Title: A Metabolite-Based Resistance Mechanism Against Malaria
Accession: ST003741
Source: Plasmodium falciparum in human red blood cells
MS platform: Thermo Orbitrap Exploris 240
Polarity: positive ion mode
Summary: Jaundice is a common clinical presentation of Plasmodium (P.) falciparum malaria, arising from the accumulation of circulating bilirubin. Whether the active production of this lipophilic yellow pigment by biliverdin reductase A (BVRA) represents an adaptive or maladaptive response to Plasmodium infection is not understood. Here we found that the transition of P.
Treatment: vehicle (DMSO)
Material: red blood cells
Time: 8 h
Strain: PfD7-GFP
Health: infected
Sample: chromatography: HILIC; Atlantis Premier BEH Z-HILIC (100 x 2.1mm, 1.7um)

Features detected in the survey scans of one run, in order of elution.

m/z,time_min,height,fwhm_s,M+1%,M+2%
796.4746,17.23,2.8e5,35,-,-
894.1131,17.23,2.8e5,20,-,-
840.7213,17.23,2.7e5,28,-,-
888.2339,17.23,2.7e5,15,-,-
795.9983,17.23,2.7e5,10,-,-
838.6098,17.23,1.7e5,15,-,-
896.2886,17.23,1.4e5,9,-,-
93.4636,17.23,1.4e5,39,-,-
887.4065,17.23,1.3e5,20,-,-
805.4766,17.23,1.2e5,8,-,-
838.6647,17.24,4.6e5,27,61,-
798.4730,17.24,3.8e5,9,-,-
779.5178,17.24,3.4e5,36,-,-
756.3995,17.24,3.3e5,4,-,-
798.9976,17.24,2.8e5,11,-,-
802.3653,17.24,2.7e5,17,-,-
802.3127,17.24,2.7e5,12,-,-
896.7029,17.24,2.6e5,9,-,-
846.6637,17.24,2.6e5,16,-,-
888.1153,17.24,2.6e5,17,-,-
802.2595,17.24,2.5e5,12,64,-
840.1104,17.24,2.4e5,12,-,-
723.2399,17.24,2.3e5,6,-,-
794.3145,17.24,1.7e5,15,-,-
88.5562,17.24,1.5e5,36,-,-
849.3805,17.24,9.3e4,8,-,-
757.0508,17.26,5.9e5,9,-,-
799.5798,17.26,3.7e5,10,-,-
893.0571,17.26,2.5e5,26,-,-
894.4659,17.26,2.4e5,22,-,-
896.6425,17.26,2.3e5,28,-,-
794.1545,17.26,2.2e5,10,-,-
793.8390,17.26,1.9e5,10,-,-
887.5856,17.26,1.9e5,11,-,-
759.7512,17.26,1.5e5,10,92,-
93.4945,17.26,1.5e5,40,-,-
894.6424,17.26,1.5e5,15,-,-
801.6272,17.26,1.3e5,7,-,-
799.7858,17.27,2.4e5,25,-,-
799.9965,17.27,2.4e5,28,-,-
888.8795,17.27,2.1e5,14,-,-
845.0519,17.27,2.0e5,31,-,-
756.4999,17.27,1.9e5,31,-,-
836.3866,17.27,1.8e5,9,-,-
837.8855,17.27,1.6e5,10,196,-
793.3663,17.27,1.4e5,6,-,-
888.7621,17.27,1.4e5,10,-,-
837.7195,17.27,1.4e5,9,-,-
804.5757,17.27,1.2e5,9,-,-
800.1029,17.29,4.3e5,16,-,-
838.9427,17.29,4.3e5,28,-,-
896.5243,17.29,3.2e5,5,-,-
893.9365,17.29,3.2e5,10,-,-
840.8881,17.29,3.1e5,11,-,-
888.2918,17.29,2.6e5,14,-,-
887.2327,17.29,2.5e5,17,-,-
896.4662,17.29,2.5e5,14,-,-
891.5281,17.29,2.4e5,9,-,-
858.3382,17.29,2.4e5,16,-,-
796.0521,17.29,2.2e5,17,-,-
857.1668,17.29,2.1e5,7,-,-
813.2148,17.29,2.0e5,11,-,-
756.6493,17.29,1.7e5,8,-,-
792.4180,17.29,1.6e5,9,-,-
758.0004,17.29,1.5e5,6,-,-
885.6286,17.29,1.4e5,7,-,-
765.4047,17.29,1.0e5,6,-,-
721.1441,17.31,4.2e5,18,-,-
838.2744,17.31,3.5e5,6,46,-
893.9953,17.31,3.3e5,6,-,-
723.2876,17.31,2.2e5,6,-,-
190.9791,17.31,2.1e5,47,-,-
858.3931,17.31,2.0e5,17,-,-
758.4007,17.31,1.8e5,10,-,-
802.4698,17.31,1.6e5,7,-,-
888.8215,17.31,1.4e5,12,-,-
721.0010,17.31,1.2e5,5,-,-
98.9745,17.31,1.1e5,17,-,-
98.9614,17.31,1.1e5,8,-,-
759.5019,17.32,4.7e5,7,-,-
893.1751,17.32,4.2e5,8,71,-
888.3507,17.32,3.9e5,6,-,-
844.2177,17.32,3.4e5,16,66,-
858.2259,17.32,2.8e5,15,-,-
800.1556,17.32,2.7e5,10,-,-
891.5850,17.32,2.7e5,8,-,-
892.9367,17.32,2.6e5,24,-,-
887.2912,17.32,2.4e5,14,-,-
893.7599,17.32,2.3e5,7,-,-
795.5262,17.32,2.2e5,13,-,-
844.7756,17.32,2.0e5,12,93,-
896.7607,17.32,1.9e5,22,-,-
858.1148,17.32,1.6e5,10,-,-
758.6504,17.32,1.4e5,8,-,-
888.4090,17.32,1.1e5,7,-,-
840.5546,17.34,4.6e5,10,-,-
888.1729,17.34,4.1e5,7,-,-
893.8775,17.34,3.0e5,21,-,-
813.1620,17.34,2.6e5,20,-,-
839.2236,17.34,2.2e5,5,54,-
893.5856,17.34,1.9e5,12,-,-
758.4506,17.34,1.7e5,13,-,-
846.6072,17.34,1.7e5,13,-,-
805.4789,17.34,1.6e5,6,-,-
759.8980,17.34,1.4e5,6,-,-
887.5261,17.34,1.2e5,15,-,-
845.6613,17.34,1.1e5,15,-,-
899.5832,17.34,1.1e5,5,-,-
844.1618,17.35,3.1e5,13,-,-
793.8923,17.35,2.0e5,12,-,-
793.9979,17.35,2.0e5,13,-,-
894.5838,17.35,1.9e5,13,-,-
799.8386,17.35,1.8e5,16,-,-
838.3862,17.35,1.8e5,14,-,-
845.4951,17.35,1.8e5,6,-,-
890.2334,17.35,1.7e5,8,-,-
890.1165,17.35,1.5e5,8,-,-
891.3539,17.35,1.3e5,11,-,-
846.3845,17.35,1.3e5,14,-,-
98.9679,17.35,1.1e5,12,-,-
845.7178,17.35,9.4e4,6,-,-
892.0565,17.37,2.5e5,15,-,-
892.8788,17.37,2.3e5,17,-,-
838.3304,17.37,2.0e5,4,-,-
756.3004,17.37,1.8e5,7,-,-
723.2400,17.37,1.7e5,7,-,-
798.6321,17.37,1.3e5,8,-,-
838.5552,17.37,1.3e5,11,-,-
847.6619,17.37,1.2e5,6,-,-
755.0500,17.37,1.2e5,11,-,-
151.0963,17.37,1.1e5,30,-,-
760.3480,17.37,9.6e4,6,-,-
889.4673,17.37,9.6e4,10,-,-
792.9986,17.37,9.1e4,9,-,-
847.0519,17.38,2.4e5,32,-,-
839.7765,17.38,2.0e5,13,-,-
837.3863,17.38,1.2e5,6,-,-
838.1647,17.40,2.4e5,4,-,-
799.0520,17.40,2.2e5,7,-,-
850.5600,17.40,1.9e5,6,-,-
797.6830,17.40,1.6e5,5,-,-
793.2622,17.40,1.4e5,12,-,-
886.1747,17.40,1.2e5,9,-,-
847.1072,17.41,1.8e5,4,-,-
844.1088,17.41,1.6e5,9,-,-
885.5217,17.43,2.0e5,22,-,-
850.6114,17.43,1.7e5,6,-,-
850.3917,17.43,1.6e5,6,-,-
887.8797,17.43,1.5e5,7,-,-
799.9441,17.43,1.4e5,6,-,-
795.4722,17.43,8.2e4,6,-,-
894.5225,17.44,1.5e5,13,-,-
886.8223,17.44,9.2e4,8,-,-
837.9421,17.44,9.0e4,6,-,-
849.1062,17.44,7.6e4,9,-,-
847.9417,17.46,1.0e5,9,-,-
888.9974,17.46,9.6e4,7,-,-
794.1039,17.47,7.2e4,6,-,-
117.1385,17.47,6.7e4,54,-,-
139.1228,17.49,2.5e5,42,-,-
891.9992,17.49,1.7e5,6,-,-
143.1541,17.49,1.2e5,59,-,-
90.0912,17.49,1.1e5,27,-,-
72.0807,17.50,2.8e5,77,-,-
130.1589,17.52,2.7e5,32,-,-
797.8422,17.52,8.0e4,5,-,-
892.8805,17.55,7.0e4,4,-,-
846.7188,17.55,6.8e4,9,-,-
113.1072,17.57,4.8e5,25,-,-
194.1173,17.58,2.8e5,25,-,-
83.0602,17.58,1.9e5,57,-,-
115.1228,17.60,5.1e5,21,-,-
156.1493,17.64,7.4e4,58,-,-
116.1068,17.67,1.3e5,65,-,-
182.1650,17.67,1.1e5,20,-,-
194.1174,17.69,2.5e5,4,-,-
132.1017,17.72,2.2e5,21,-,-
184.9853,17.74,3.9e5,19,-,-
113.1072,17.75,4.7e5,8,-,-
102.1276,17.81,3.5e5,6,-,-
182.1649,17.84,1.0e5,52,-,-
194.1173,17.89,2.1e5,5,-,-
76.0391,17.92,1.5e5,11,-,-
115.1228,17.94,5.1e5,14,-,-
167.1540,17.95,2.6e5,77,-,-
194.1173,17.98,1.8e5,6,-,-
102.1275,18.01,3.8e5,14,-,-
75.0933,18.01,7.8e4,69,-,-
115.1228,18.04,5.4e5,15,-,-
184.1806,18.04,1.8e5,72,-,-
139.1227,18.06,2.3e5,28,-,-
159.1490,18.06,6.4e4,65,-,-
76.0391,18.10,1.6e5,9,-,-
194.1172,18.12,1.6e5,21,-,-
194.1172,18.44,1.4e5,17,-,-
74.0976,18.64,1.1e5,12,-,-
85.0758,18.76,2.6e5,4,-,-
194.1172,18.87,1.4e5,20,-,-
194.1172,19.24,1.5e5,15,-,-
60.0443,19.42,4.6e5,51,-,-
60.0442,19.62,4.8e5,14,-,-
60.0442,19.78,5.3e5,12,-,-
